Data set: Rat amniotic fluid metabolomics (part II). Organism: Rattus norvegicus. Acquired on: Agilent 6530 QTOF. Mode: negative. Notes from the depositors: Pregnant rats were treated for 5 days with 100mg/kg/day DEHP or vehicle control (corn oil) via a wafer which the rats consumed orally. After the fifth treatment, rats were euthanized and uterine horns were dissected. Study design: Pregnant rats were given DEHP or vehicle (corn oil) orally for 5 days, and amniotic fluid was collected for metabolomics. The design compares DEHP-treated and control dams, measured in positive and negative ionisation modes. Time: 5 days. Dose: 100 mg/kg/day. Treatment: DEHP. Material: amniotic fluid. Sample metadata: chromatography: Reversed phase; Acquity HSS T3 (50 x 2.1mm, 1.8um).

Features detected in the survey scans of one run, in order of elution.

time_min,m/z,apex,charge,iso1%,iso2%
23.23,193.857,1.2e3,-,-,-
23.23,253.136,1.1e3,-,-,-
23.24,362.939,9.8e2,-,-,-
23.25,395.274,2.2e3,-,-,-
23.25,507.227,1.2e3,-,-,-
23.25,153.867,9.6e2,-,-,-
23.28,102.934,3.0e3,-,-,-
23.28,102.954,2.4e3,-,-,-
23.29,209.832,1.2e3,-,-,-
23.29,191.858,1.2e3,-,-,-
23.29,149.993,1.1e3,-,-,-
23.32,102.945,3.1e3,-,-,-
23.32,297.279,2.2e3,1,26,-
23.32,313.174,1.4e3,-,-,-
23.32,323.216,1.0e3,-,-,-
23.32,650.442,9.3e2,-,-,-
23.32,188.903,1.0e3,-,-,-
23.32,104.953,9.5e2,-,-,-
23.36,198.930,1.4e3,-,-,-
23.36,530.171,1.1e3,-,-,-
23.36,576.863,9.6e2,-,-,-
23.36,550.866,9.4e2,-,-,-
23.37,335.294,2.1e3,1,28,-
23.38,385.312,2.9e3,1,24,-
23.39,138.893,2.3e3,-,-,-
23.40,459.223,1.1e3,-,-,-
23.41,184.897,1.3e3,-,-,-
23.41,352.917,1.1e3,-,-,-
23.42,159.945,1.2e3,-,-,-
23.42,587.411,1.2e3,-,-,-
23.43,232.916,1.5e3,-,-,-
23.43,414.890,1.3e3,-,-,-
23.43,481.330,1.1e3,-,-,-
23.44,323.215,9.3e2,-,-,-
23.45,102.934,2.9e3,-,-,-
23.45,306.919,9.8e2,-,-,-
23.46,175.959,1.0e3,-,-,-
23.46,316.946,9.8e2,-,-,-
23.48,102.954,2.5e3,-,-,-
23.48,550.861,9.3e2,-,-,-
